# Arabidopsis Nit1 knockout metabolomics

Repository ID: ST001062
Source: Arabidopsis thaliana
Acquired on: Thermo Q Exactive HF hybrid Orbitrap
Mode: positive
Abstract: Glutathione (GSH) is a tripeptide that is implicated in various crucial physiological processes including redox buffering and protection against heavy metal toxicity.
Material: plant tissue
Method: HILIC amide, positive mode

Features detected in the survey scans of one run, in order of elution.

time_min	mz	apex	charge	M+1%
2.97	119.049	3.2e6	1	5
2.97	91.054	3.2e6	1	4
2.97	347.061	2.4e6	1	15
2.97	453.155	1.1e6	-	-
2.97	196.074	5.3e5	-	-
2.98	214.078	8.4e5	-	-
2.98	77.039	6.4e5	-	-
2.98	217.089	6.2e5	-	-
2.98	216.095	5.6e5	-	-
2.99	236.074	7.5e5	-	-
2.99	176.043	1.0e6	-	-
2.99	389.135	5.7e5	-	-
3.01	598.250	3.0e6	1	25
3.01	400.107	2.9e6	1	21
3.01	380.104	2.4e6	1	26
3.01	207.056	1.9e6	-	-
3.01	224.068	1.8e6	-	-
3.01	124.087	1.8e6	-	-
3.01	175.076	1.8e6	1	15
3.01	425.085	1.7e6	1	18
3.01	207.075	1.6e6	-	-
3.01	417.133	1.3e6	1	25
3.01	225.055	1.3e6	-	-
3.01	92.037	1.3e6	-	-
3.01	341.139	1.1e6	1	31
3.01	289.056	1.1e6	-	-
3.01	101.037	1.1e6	-	-
3.01	242.103	1.0e6	-	-
3.01	209.045	8.2e5	-	-
3.01	207.047	7.2e5	-	-
3.01	373.143	7.0e5	-	-
3.01	209.154	6.6e5	-	-
3.01	187.076	6.0e5	-	-
3.01	221.006	6.0e5	-	-
3.01	149.023	5.9e5	-	-
3.01	229.258	5.8e5	-	-
3.01	143.082	5.6e5	-	-
3.01	197.117	5.4e5	-	-
3.01	146.064	5.3e5	-	-
3.01	224.152	5.3e5	-	-
3.01	342.213	5.2e5	-	-
3.01	226.006	5.1e5	-	-
3.01	343.088	3.4e6	1	14
3.01	129.102	2.4e6	-	-
3.01	568.239	1.9e6	1	28
3.01	371.098	1.4e6	-	-
3.01	235.097	1.0e6	-	-
3.01	137.060	9.8e5	-	-
3.01	265.108	8.8e5	-	-
3.01	205.086	7.2e5	-	-
3.04	145.080	4.7e6	1	6
3.04	60.081	4.3e6	1	7
3.04	69.137	5.8e5	-	-
3.05	370.096	3.4e6	-	-
3.05	124.087	1.9e6	-	-
3.05	141.041	1.6e6	-	-
3.05	296.171	7.3e5	-	-
3.05	192.069	6.8e5	-	-
3.05	336.108	5.3e5	-	-
3.06	60.081	5.1e6	1	6
3.07	189.058	5.1e5	-	-
3.07	225.149	4.4e6	1	13
3.07	95.086	3.8e6	-	-
3.07	135.117	3.3e6	1	12
3.07	343.133	2.9e6	1	18
3.07	149.096	2.7e6	-	-
3.07	163.112	2.3e6	1	12
3.07	189.128	2.3e6	-	-
3.07	161.133	2.1e6	1	12
3.07	97.076	1.9e6	-	-
3.07	130.065	1.6e6	-	-
3.07	350.093	1.6e6	-	-
3.07	432.259	1.4e6	1	25
3.07	123.081	1.4e6	-	-
3.07	195.065	1.1e6	1	12
3.07	204.113	1.1e6	-	-
3.07	119.086	1.1e6	-	-
3.07	113.060	9.4e5	-	-
3.07	179.143	9.3e5	1	16
3.07	409.184	7.0e5	-	-
3.07	165.128	6.1e5	-	-
3.07	151.076	6.1e5	-	-
3.08	118.123	2.2e6	-	-
3.08	563.224	7.9e5	-	-
3.08	117.057	5.4e5	-	-
3.08	145.052	5.4e5	-	-
3.08	121.101	5.2e5	-	-
3.09	131.053	7.0e5	-	-
3.10	148.114	5.7e5	-	-
3.10	112.157	1.3e6	-	-
3.10	114.160	6.2e5	-	-
3.10	102.876	5.2e5	-	-
3.11	416.433	2.6e6	-	-
3.11	102.821	2.0e6	-	-
3.11	105.416	2.0e6	-	-
3.12	270.203	4.7e6	-	-
3.12	105.418	1.6e6	-	-
3.12	416.442	1.5e6	-	-
3.12	416.423	1.3e6	-	-
3.12	103.815	1.2e6	-	-
3.12	104.401	1.1e6	-	-
3.12	103.533	5.3e5	-	-
3.12	103.220	5.2e5	-	-
3.12	104.399	1.0e6	-	-
3.13	102.822	7.9e5	-	-
3.13	103.817	6.5e5	-	-
3.14	124.087	2.3e6	-	-
3.15	119.053	2.8e6	-	-
3.15	351.101	1.7e6	-	-
3.15	359.131	1.6e6	-	-
3.15	445.255	9.3e5	-	-
3.16	97.076	7.1e5	-	-
3.17	102.103	1.5e6	-	-
3.18	129.102	3.3e6	-	-
3.19	175.060	4.2e6	1	6
3.19	350.094	2.5e6	-	-
3.19	120.084	1.7e6	-	-
3.19	368.128	1.0e6	-	-
3.19	373.129	8.6e5	1	31
3.19	406.245	5.6e5	1	32
3.20	241.144	1.4e6	1	20
3.20	86.097	1.2e6	-	-
3.20	242.087	1.1e6	-	-
3.20	92.037	9.6e5	-	-
3.20	210.097	8.6e5	-	-
3.20	222.127	6.9e5	-	-
3.20	165.074	6.6e5	-	-
3.20	189.058	6.3e5	-	-
3.20	164.065	6.0e5	-	-
3.21	77.039	6.7e5	-	-
3.22	133.076	9.6e5	-	-
3.22	426.176	5.3e5	-	-
3.23	268.264	3.2e6	1	16
3.23	223.133	1.4e6	-	-
3.23	208.137	1.1e6	-	-
3.23	148.047	6.7e5	-	-
3.23	99.081	6.6e5	-	-
3.23	147.054	6.4e5	-	-
3.23	120.056	5.8e5	-	-
3.23	101.071	1.1e6	-	-
3.25	133.032	6.4e5	-	-
3.26	224.077	7.0e5	-	-
3.26	219.124	6.4e5	-	-
3.27	88.076	2.5e6	-	-
3.27	418.207	1.6e6	1	24
3.27	222.043	1.6e6	-	-
3.27	92.037	1.3e6	-	-
3.27	289.056	1.2e6	-	-
3.27	107.967	1.0e6	-	-
3.27	165.128	9.6e5	-	-
3.27	139.050	7.1e5	-	-
3.27	193.086	6.2e5	-	-
3.27	284.113	5.2e5	-	-
3.27	174.103	1.9e6	-	-
3.27	83.060	1.5e6	-	-
3.27	366.213	8.9e5	1	22
3.29	151.042	4.0e6	1	5
3.29	133.032	3.7e6	-	-
3.29	69.045	1.7e6	-	-
3.29	196.097	1.4e6	-	-
3.29	163.075	7.0e5	-	-
3.31	69.045	5.1e6	1	3
3.32	214.102	7.3e5	-	-
3.32	86.060	6.7e5	-	-
3.33	184.097	7.7e5	-	-
3.33	225.097	5.2e5	-	-
3.34	282.155	3.6e6	-	-
3.34	347.061	2.3e6	1	16
3.34	225.089	1.8e6	-	-
3.34	202.108	1.7e6	-	-
3.34	103.075	1.6e6	-	-
3.34	410.114	1.1e6	1	16
3.34	209.070	1.1e6	-	-
3.34	171.149	7.3e5	-	-
3.34	225.059	7.1e5	-	-
3.34	207.076	7.1e5	-	-
3.34	180.087	6.7e5	-	-
3.34	97.029	6.2e5	-	-
3.34	221.116	6.0e5	-	-
3.34	226.007	5.8e5	-	-
3.34	224.151	5.2e5	-	-
3.36	139.076	6.6e5	-	-
3.37	104.107	3.2e6	-	-
3.37	214.080	6.0e5	-	-
3.37	77.039	5.7e5	-	-
3.40	175.039	5.0e6	1	10
3.40	432.187	4.5e6	1	22
3.40	147.044	3.3e6	-	-
3.40	95.086	3.2e6	-	-
3.40	128.082	2.9e6	-	-
3.40	86.060	2.6e6	1	4
3.40	119.049	1.9e6	-	-
3.40	91.054	1.9e6	-	-
3.40	795.233	1.7e6	1	33
3.40	388.133	1.3e6	1	21
3.40	92.037	1.3e6	-	-
3.40	174.076	1.2e6	-	-
3.40	209.154	1.0e6	-	-
3.40	192.042	1.0e6	-	-
3.40	193.050	8.9e5	-	-
